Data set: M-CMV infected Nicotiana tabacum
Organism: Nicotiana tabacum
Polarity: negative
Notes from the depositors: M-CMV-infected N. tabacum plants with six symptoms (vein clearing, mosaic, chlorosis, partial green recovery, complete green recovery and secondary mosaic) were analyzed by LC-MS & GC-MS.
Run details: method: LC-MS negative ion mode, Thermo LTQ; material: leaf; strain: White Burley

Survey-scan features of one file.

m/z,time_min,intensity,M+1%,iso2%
852.4,3.79,6.4e2,-,-
418.5,3.79,5.3e2,-,-
820.5,3.80,4.2e3,-,-
162.1,3.80,1.4e3,-,-
313.3,3.80,1.1e3,-,-
178.3,3.80,1.1e3,-,-
443.4,3.80,9.4e2,-,-
475.4,3.80,8.1e2,-,-
806.5,3.80,8.1e2,-,-
720.4,3.80,6.5e2,-,-
314.3,3.80,5.8e2,-,-
853.5,3.80,5.8e2,-,-
819.4,3.81,2.9e3,-,-
453.3,3.81,1.8e3,25,-
329.2,3.81,1.6e3,-,-
456.4,3.81,8.7e2,-,-
365.4,3.81,7.6e2,-,-
399.3,3.81,6.9e2,-,-
404.3,3.81,6.0e2,-,-
353.2,3.81,5.9e2,-,-
439.2,3.82,2.6e3,21,-
879.1,3.82,1.9e3,61,25
441.2,3.82,1.8e3,34,-
319.3,3.82,1.6e3,34,-
847.3,3.82,1.3e3,42,-
825.4,3.82,1.3e3,63,-
856.5,3.82,1.1e3,-,-
864.4,3.82,1.1e3,-,-
896.9,3.82,1.0e3,-,-
462.5,3.82,8.1e2,-,-
367.2,3.82,6.2e2,-,-
278.6,3.82,6.0e2,-,-
401.9,3.83,4.2e3,14,-
417.1,3.83,2.2e3,-,-
339.2,3.83,2.0e3,-,-
345.3,3.83,1.0e3,-,-
409.2,3.83,8.2e2,-,-
435.4,3.83,8.1e2,43,-
918.2,3.83,7.8e2,-,-
632.6,3.83,6.8e2,-,-
874.2,3.83,6.8e2,-,-
372.3,3.83,5.7e2,-,-
356.5,3.84,6.6e2,-,-
635.3,3.84,6.0e2,-,-
885.3,3.84,5.9e2,-,-
423.0,3.84,7.1e2,-,-
613.4,3.85,7.5e2,-,-
701.2,3.85,7.0e2,-,-
425.2,3.85,5.7e2,-,-
301.2,3.86,3.8e3,17,-
220.3,3.86,1.1e3,-,-
509.4,3.86,1.1e3,-,-
368.4,3.86,7.4e2,-,-
510.5,3.86,7.4e2,-,-
393.3,3.86,6.7e2,-,-
432.2,3.86,6.6e2,-,-
344.3,3.86,5.9e2,-,-
636.5,3.86,5.5e2,-,-
369.1,3.87,3.3e3,30,-
285.3,3.87,2.0e3,31,-
453.4,3.87,1.6e3,-,-
429.3,3.87,1.5e3,-,-
343.3,3.87,1.4e3,-,-
491.3,3.87,1.2e3,36,-
413.2,3.87,7.3e2,-,-
288.3,3.87,6.6e2,-,-
901.1,3.87,5.8e2,-,-
586.4,3.87,5.8e2,-,-
386.7,3.87,5.3e2,-,-
236.8,3.88,1.2e3,-,-
472.4,3.88,1.0e3,42,-
416.8,3.88,8.6e2,-,-
588.5,3.88,6.6e2,-,-
485.2,3.89,2.8e3,32,24
827.4,3.89,2.7e3,48,17
468.4,3.89,2.5e3,-,-
587.1,3.89,1.7e3,-,-
315.1,3.89,1.5e3,-,-
312.5,3.89,8.1e2,-,-
843.2,3.89,8.0e2,-,-
385.2,3.89,6.3e2,-,-
315.2,3.90,1.6e3,-,-
849.5,3.90,1.2e3,51,-
291.2,3.90,1.0e3,-,-
160.2,3.90,9.8e2,-,-
871.3,3.90,7.9e2,61,-
512.3,3.90,7.7e2,-,-
878.7,3.90,6.8e2,-,-
397.2,3.90,6.6e2,-,-
661.5,3.90,6.0e2,-,-
597.5,3.90,5.6e2,-,-
590.5,3.90,5.4e2,-,-
659.4,3.90,1.7e3,45,-
356.8,3.90,7.0e2,-,-
521.2,3.90,5.9e2,-,-
445.3,3.91,2.7e3,-,-
437.2,3.91,7.8e2,-,-
378.3,3.91,6.6e2,-,-
795.5,3.91,5.5e2,-,-
331.4,3.91,5.3e2,-,-
374.3,3.91,5.3e2,-,-
277.2,3.92,1.8e3,31,-
377.2,3.92,1.1e3,-,-
314.3,3.92,7.2e2,-,-
600.5,3.93,6.6e2,-,-
715.3,3.93,5.2e2,-,-
467.4,3.94,1.3e3,-,-
340.3,3.94,1.1e3,-,-
906.3,3.94,9.5e2,86,-
527.4,3.94,7.0e2,-,-
553.1,3.94,7.0e2,-,-
967.5,3.94,6.8e2,73,-
210.1,3.94,5.4e2,-,-
803.3,3.95,4.9e3,47,-
221.0,3.95,2.1e3,-,-
365.3,3.95,1.4e3,-,-
598.5,3.95,1.3e3,48,-
497.3,3.95,6.4e2,-,-
562.9,3.95,6.3e2,-,-
348.2,3.95,5.5e2,-,-
601.4,3.95,3.3e3,38,12
440.9,3.95,1.4e3,-,-
300.3,3.95,1.2e3,-,-
364.7,3.95,9.5e2,-,-
393.2,3.95,7.8e2,-,-
612.5,3.95,7.5e2,-,-
626.5,3.95,5.8e2,-,-
485.3,3.95,5.8e2,-,-
280.5,3.96,1.3e3,-,-
590.5,3.96,6.6e2,-,-
696.3,3.96,5.4e2,-,-
386.7,3.97,5.7e2,-,-
517.3,3.98,2.7e3,39,-
389.3,3.98,1.7e3,-,-
236.5,3.98,7.8e2,-,-
533.1,3.98,6.2e2,-,-
536.4,3.98,5.8e2,-,-
841.2,3.99,2.1e3,-,-
409.4,3.99,1.7e3,-,-
469.3,3.99,1.2e3,-,-
863.3,3.99,9.1e2,-,-
188.1,3.99,8.3e2,-,-
997.6,3.99,8.0e2,-,-
373.3,3.99,7.7e2,-,-
431.3,3.99,6.7e2,-,-
579.3,3.99,6.1e2,-,-
849.4,4.00,3.7e3,37,20
806.4,4.00,1.8e3,-,-
489.4,4.00,1.3e3,44,-
323.2,4.00,1.3e3,-,-
833.7,4.00,5.8e2,-,-
457.4,4.00,5.8e2,-,-
387.3,4.00,1.2e3,-,-
634.5,4.00,1.1e3,-,-
595.3,4.00,7.7e2,-,-
425.1,4.00,7.7e2,-,-
563.3,4.00,6.6e2,-,-
388.5,4.00,6.0e2,-,-
310.3,4.01,1.3e3,-,-
333.3,4.01,1.0e3,-,-
485.3,4.01,8.6e2,-,-
655.4,4.01,8.3e2,60,-
889.1,4.01,8.1e2,-,-
419.4,4.01,7.2e2,-,-
334.3,4.01,6.3e2,-,-
248.1,4.01,5.9e2,-,-
291.1,4.02,4.5e3,25,-
474.5,4.02,1.3e3,41,-
484.7,4.02,1.0e3,-,-
337.4,4.02,8.4e2,-,-
375.2,4.02,7.7e2,-,-
479.1,4.02,7.0e2,-,-
305.1,4.02,6.8e2,-,-
421.3,4.02,5.7e2,-,-
739.3,4.02,5.5e2,71,-
371.3,4.03,3.8e3,30,-
277.2,4.03,1.9e3,-,-
406.3,4.03,1.2e3,-,-
834.3,4.03,9.5e2,-,-
407.2,4.03,8.7e2,-,-
408.4,4.03,8.3e2,-,-
520.6,4.03,7.7e2,-,-
535.4,4.03,7.0e2,-,-
356.5,4.03,6.4e2,-,-
439.2,4.03,5.9e2,-,-
350.4,4.03,5.9e2,-,-
657.4,4.03,5.7e2,-,-
673.3,4.04,2.2e3,48,22
491.4,4.04,1.4e3,-,-
451.3,4.04,8.7e2,40,-
492.5,4.04,8.0e2,-,-
430.4,4.04,6.7e2,-,-
967.4,4.04,6.6e2,-,-
395.3,4.05,1.7e3,42,-
457.1,4.05,8.4e2,-,-
258.6,4.05,5.6e2,-,-
254.5,4.06,2.6e3,-,-
285.2,4.06,2.3e3,-,-
564.4,4.06,8.3e2,-,-
399.3,4.06,7.0e2,-,-
470.4,4.06,3.9e3,34,-
265.1,4.06,3.2e3,21,-
326.1,4.06,1.7e3,-,-
264.3,4.06,1.6e3,-,-
577.4,4.06,7.1e2,-,-
658.8,4.06,6.3e2,-,-
272.9,4.07,1.4e3,-,-
348.7,4.07,1.1e3,-,-
303.3,4.07,1.0e3,-,-
271.2,4.07,9.4e2,-,-
304.2,4.07,6.8e2,-,-
368.4,4.07,5.3e2,-,-
335.1,4.08,1.1e3,-,-
769.4,4.08,6.7e2,-,-
281.3,4.09,2.4e3,-,-
759.3,4.09,1.1e3,-,-
335.5,4.09,1.0e3,-,-
334.7,4.09,9.7e2,-,-
339.1,4.09,7.0e2,-,-
716.1,4.09,6.6e2,-,-
336.3,4.09,6.1e2,-,-
348.2,4.09,5.6e2,-,-
638.6,4.09,5.4e2,-,-
111.3,4.10,3.8e3,-,-
372.9,4.10,8.2e2,-,-
272.3,4.10,7.8e2,-,-
731.2,4.10,5.2e2,-,-
250.9,4.10,1.6e3,-,-
905.4,4.10,1.3e3,-,-
443.3,4.10,6.2e2,-,-
287.0,4.10,6.0e2,-,-
922.9,4.10,5.7e2,-,-
637.3,4.10,5.5e2,-,-
851.5,4.11,3.1e3,17,-
294.3,4.11,1.6e3,-,-
846.3,4.11,1.5e3,-,-
178.2,4.11,9.8e2,-,-
565.0,4.11,8.9e2,-,-
369.2,4.11,7.9e2,-,-
555.4,4.11,5.3e2,-,-
521.1,4.12,2.0e3,25,-
250.5,4.12,1.9e3,-,-
712.5,4.12,1.3e3,61,-
587.1,4.12,1.1e3,-,-
473.5,4.12,9.2e2,-,-
493.5,4.12,8.5e2,-,-
286.6,4.12,5.5e2,-,-
345.3,4.13,1.0e3,-,-
714.5,4.13,6.9e2,-,-
477.1,4.13,5.5e2,-,-
447.3,4.14,2.0e3,33,-
263.2,4.14,1.6e3,-,-
987.4,4.14,1.1e3,-,-
311.1,4.14,1.1e3,-,-
433.2,4.14,9.3e2,-,-
635.5,4.14,7.8e2,-,-
685.2,4.14,6.0e2,-,-
333.7,4.14,5.7e2,-,-
553.3,4.14,5.4e2,-,-
849.5,4.15,3.7e3,38,-
472.4,4.15,2.7e3,-,-
357.3,4.15,1.1e3,-,-
453.3,4.15,8.2e2,-,-
388.6,4.15,7.7e2,-,-
887.3,4.15,6.4e2,-,-
866.6,4.15,6.1e2,-,-
830.4,4.15,5.9e2,-,-
132.5,4.15,2.7e3,-,-
316.3,4.15,1.2e3,-,-
298.4,4.15,9.7e2,-,-
218.0,4.15,8.2e2,-,-
247.1,4.15,7.4e2,-,-
560.7,4.15,7.2e2,-,-
569.3,4.15,5.7e2,-,-
317.3,4.16,2.6e3,-,-
843.3,4.16,1.1e3,48,-
252.2,4.16,6.7e2,-,-
365.1,4.17,4.3e3,29,25
390.2,4.17,2.4e3,-,-
459.4,4.17,1.3e3,-,-
663.3,4.17,9.6e2,-,-
598.4,4.17,7.1e2,-,-
944.6,4.17,6.7e2,-,-
429.4,4.17,6.0e2,-,-
965.6,4.17,5.5e2,-,-
669.1,4.17,5.5e2,-,-
741.3,4.17,5.4e2,-,-
873.6,4.17,5.3e2,-,-
654.1,4.17,4.1e3,-,-
154.2,4.17,2.6e3,-,-
144.2,4.17,2.1e3,-,-
297.4,4.17,1.9e3,-,-
432.9,4.17,1.6e3,-,-
296.5,4.17,1.5e3,-,-
699.5,4.17,1.4e3,53,-
389.1,4.17,1.2e3,-,-
202.1,4.17,6.6e2,-,-
701.8,4.17,6.5e2,-,-
615.2,4.17,5.5e2,-,-
511.3,4.17,5.5e2,-,-
713.3,4.17,5.4e2,-,-
455.2,4.18,8.2e2,-,-
473.5,4.18,7.6e2,-,-
542.7,4.18,7.1e2,-,-
532.4,4.18,6.5e2,-,-
607.0,4.18,6.3e2,-,-
489.3,4.19,3.0e3,39,-
323.3,4.19,2.9e3,28,-
313.2,4.19,1.6e3,-,-
148.1,4.19,1.5e3,-,-
541.4,4.19,1.0e3,-,-
801.1,4.19,8.5e2,-,-
763.6,4.19,7.6e2,-,-
933.1,4.19,6.2e2,-,-
474.6,4.19,5.9e2,-,-
469.4,4.19,5.4e2,-,-
650.3,4.19,5.3e2,-,-
721.5,4.19,5.2e2,-,-
334.2,4.20,3.2e3,-,-
336.2,4.20,1.1e3,-,-
405.3,4.20,1.1e3,-,-
359.2,4.20,8.6e2,39,-
731.3,4.20,8.2e2,-,-
943.3,4.20,7.3e2,-,-
563.1,4.20,5.4e2,-,-
802.6,4.20,1.0e3,-,-
871.2,4.20,6.3e2,-,-
203.0,4.21,3.2e3,-,-
433.3,4.21,1.0e3,-,-
381.2,4.21,7.4e2,-,-
372.3,4.21,7.4e2,-,-
724.2,4.21,5.9e2,-,-
321.2,4.22,4.7e3,29,-
427.4,4.22,2.7e3,36,-
108.1,4.22,6.8e2,-,-
561.2,4.22,6.7e2,-,-
286.7,4.22,6.3e2,-,-
463.3,4.22,5.7e2,-,-
264.4,4.23,1.5e3,-,-
104.2,4.23,1.2e3,-,-
629.3,4.23,6.3e2,-,-
534.5,4.23,6.0e2,-,-
377.2,4.23,5.2e2,-,-
417.2,4.24,9.9e2,42,-
220.3,4.24,9.3e2,-,-
376.3,4.24,9.0e2,-,-
421.2,4.24,5.6e2,-,-
272.8,4.25,2.9e3,-,-
223.1,4.25,1.4e3,-,-
378.6,4.25,5.6e2,-,-
403.3,4.25,3.6e3,28,-
236.2,4.25,2.7e3,-,-
845.4,4.25,2.4e3,-,-
273.2,4.25,2.4e3,29,-
195.1,4.25,1.8e3,20,-
341.2,4.25,1.2e3,-,-
833.3,4.25,1.1e3,-,-
370.6,4.25,8.9e2,-,-
623.4,4.25,5.7e2,-,-
222.2,4.25,5.4e2,-,-
437.1,4.25,5.4e2,-,-
392.3,4.25,5.3e2,-,-
173.1,4.26,5.0e3,13,-
356.5,4.26,1.8e3,-,-
340.2,4.26,6.8e2,-,-
579.3,4.26,5.8e2,-,-
310.3,4.26,5.5e2,-,-
325.2,4.27,4.3e3,30,-
821.4,4.27,2.8e3,55,24
317.7,4.27,8.0e2,-,-
630.8,4.27,6.0e2,-,-
410.4,4.27,5.8e2,-,-
689.4,4.28,2.6e3,44,16
834.6,4.28,2.3e3,-,-
807.4,4.28,8.9e2,-,-
292.3,4.28,6.3e2,-,-
733.4,4.28,6.0e2,-,-
618.5,4.29,2.3e3,39,-
401.1,4.29,1.3e3,-,-
419.2,4.29,8.9e2,-,-
487.2,4.29,6.7e2,-,-
339.1,4.29,6.5e2,-,-
335.1,4.29,2.0e3,-,-
541.3,4.29,8.6e2,45,-
278.3,4.29,6.4e2,-,-
390.6,4.29,6.2e2,-,-
375.2,4.29,6.1e2,-,-
563.3,4.29,6.0e2,-,-
266.5,4.29,5.9e2,-,-
258.9,4.29,5.8e2,-,-
287.1,4.29,5.8e2,-,-
561.8,4.29,5.6e2,-,-
770.6,4.30,9.2e2,-,-
819.3,4.30,9.1e2,-,-
473.2,4.30,6.7e2,-,-
344.5,4.30,6.7e2,-,-
551.3,4.30,6.4e2,-,-
967.3,4.31,3.6e3,56,22
324.4,4.31,9.1e2,-,-
272.5,4.31,7.3e2,-,-
